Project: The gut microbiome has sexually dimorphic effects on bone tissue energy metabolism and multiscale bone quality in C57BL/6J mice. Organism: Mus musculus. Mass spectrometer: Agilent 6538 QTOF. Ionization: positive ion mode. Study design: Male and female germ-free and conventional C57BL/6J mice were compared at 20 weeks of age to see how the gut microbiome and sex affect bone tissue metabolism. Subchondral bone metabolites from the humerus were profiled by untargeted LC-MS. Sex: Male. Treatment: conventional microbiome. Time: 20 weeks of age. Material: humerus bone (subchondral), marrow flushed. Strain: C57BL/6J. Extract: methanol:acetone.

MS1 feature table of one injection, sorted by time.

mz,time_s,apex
113.939,1068,1.8e3
175.915,1068,1.3e3
110.970,1068,1.2e3
108.957,1070,3.9e3
285.276,1070,2.4e3
266.954,1070,1.2e3
126.997,1071,1.7e3
100.939,1073,3.4e3
1559.910,1073,1.4e3
149.042,1073,1.2e3
168.933,1074,3.9e3
217.103,1074,3.7e3
99.998,1074,2.1e3
158.959,1074,2.0e3
240.953,1074,1.9e3
162.916,1074,1.4e3
102.127,1074,1.4e3
140.915,1074,1.0e3
305.239,1075,1.3e3
111.940,1077,1.9e3
176.986,1077,1.2e3
106.062,1078,1.9e3
150.912,1078,1.4e3
142.954,1078,1.4e3
134.891,1082,1.4e3
248.893,1082,1.3e3
208.906,1082,1.3e3
150.123,1082,1.1e3
226.906,1083,1.5e3
217.097,1085,3.4e3
110.956,1085,2.3e3
193.972,1085,1.4e3
111.965,1085,1.3e3
158.959,1086,2.0e3
243.936,1086,1.4e3
420.832,1086,1.3e3
123.027,1086,1.2e3
1521.965,1088,1.1e3
240.958,1090,1.5e3
224.909,1090,1.4e3
120.968,1092,6.7e3
122.946,1092,5.8e3
149.905,1092,1.3e3
148.906,1092,1.1e3
100.074,1093,1.4e3
193.991,1094,1.9e3
120.949,1094,1.5e3
130.978,1094,1.5e3
158.972,1096,2.6e3
381.291,1096,1.5e3
138.961,1096,1.4e3
204.884,1097,1.4e3
142.958,1097,1.3e3
231.249,1097,1.2e3
102.951,1098,2.2e3
193.928,1098,1.4e3
126.961,1100,2.3e3
112.987,1100,1.5e3
248.893,1101,1.0e3
285.276,1103,2.0e3
130.982,1104,1.6e3
105.008,1104,1.4e3
214.910,1105,3.3e3
319.219,1105,1.2e3
208.906,1107,2.1e3
120.078,1107,1.4e3
239.234,1107,1.3e3
162.912,1107,1.1e3
146.077,1107,1.1e3
285.271,1108,2.2e3
133.008,1108,1.1e3
138.097,1109,2.4e3
161.981,1109,1.6e3
120.903,1109,1.4e3
178.903,1109,1.4e3
294.896,1111,1.3e3
124.012,1112,2.4e3
198.909,1112,1.8e3
132.063,1112,1.7e3
104.051,1112,8.4e2
181.981,1113,6.2e3
123.027,1113,1.5e3
138.101,1115,2.1e3
1221.976,1115,2.1e3
132.936,1115,1.5e3
121.968,1115,1.4e3
250.174,1115,1.0e3
246.857,1116,3.0e3
168.951,1116,3.0e3
164.992,1116,2.7e3
130.978,1116,2.5e3
132.099,1116,1.5e3
142.954,1117,1.8e3
301.134,1117,1.6e3
149.935,1119,1.4e3
172.861,1120,2.2e3
204.889,1120,1.6e3
217.103,1122,4.3e3
128.948,1122,3.6e3
123.007,1122,2.7e3
134.887,1122,2.3e3
111.943,1122,2.1e3
297.164,1122,2.0e3
126.961,1122,2.0e3
116.947,1122,1.3e3
193.972,1123,1.5e3
150.929,1124,1.8e3
176.986,1124,1.7e3
105.008,1124,1.6e3
108.077,1124,1.4e3
111.940,1126,2.6e3
137.962,1127,3.3e3
126.965,1127,2.5e3
209.978,1127,1.4e3
158.946,1128,2.4e3
111.011,1131,1.9e3
110.970,1131,1.7e3
130.962,1131,1.5e3
381.291,1131,1.2e3
1521.953,1132,1.3e3
231.905,1134,1.7e3
198.909,1134,1.5e3
127.020,1134,1.2e3
114.914,1134,1.1e3
1543.937,1134,1.1e3
136.996,1135,7.0e3
217.097,1135,4.3e3
114.955,1135,4.1e3
109.987,1135,3.3e3
133.924,1135,3.2e3
174.143,1135,2.9e3
240.953,1135,2.3e3
100.939,1137,5.2e3
125.087,1137,2.3e3
305.239,1137,1.2e3
270.912,1138,1.6e3
191.938,1139,2.6e3
425.210,1139,1.3e3
107.006,1141,3.3e3
126.957,1141,2.0e3
105.008,1141,1.6e3
226.901,1141,1.6e3
113.939,1141,1.4e3
138.101,1142,2.3e3
230.884,1143,5.3e3
158.959,1143,2.7e3
145.925,1143,1.3e3
178.024,1145,2.4e3
149.901,1145,2.2e3
201.883,1145,2.1e3
204.884,1145,1.8e3
116.973,1146,4.7e3
108.957,1146,4.1e3
110.005,1146,3.6e3
150.929,1146,2.0e3
193.928,1146,1.7e3
138.961,1146,1.6e3
217.857,1146,1.1e3
172.856,1147,2.0e3
285.271,1149,2.3e3
115.975,1150,3.8e3
175.915,1150,2.2e3
110.970,1150,1.9e3
161.981,1150,1.8e3
130.982,1152,2.3e3
1259.931,1152,1.8e3
231.900,1152,1.3e3
381.291,1153,1.3e3
116.992,1154,2.9e3
132.936,1154,2.0e3
118.907,1156,3.6e3
132.899,1156,3.6e3
150.912,1156,2.4e3
102.127,1156,1.3e3
113.935,1157,1.8e3
126.062,1157,1.4e3
161.977,1158,2.4e3
120.952,1158,1.6e3
100.939,1160,5.7e3
192.937,1160,4.3e3
138.101,1160,1.9e3
126.965,1160,1.9e3
425.210,1160,1.4e3
110.941,1161,5.9e3
102.937,1161,4.4e3
166.936,1161,3.2e3
1543.936,1161,1.0e3
152.901,1162,2.4e3
132.063,1162,1.7e3
135.001,1162,1.2e3
193.923,1164,2.4e3
111.940,1164,2.0e3
120.949,1164,1.7e3
215.083,1164,1.6e3
120.964,1165,7.0e3
123.054,1165,3.8e3
204.884,1165,1.7e3
198.909,1165,1.7e3
130.978,1165,1.6e3
217.103,1167,4.2e3
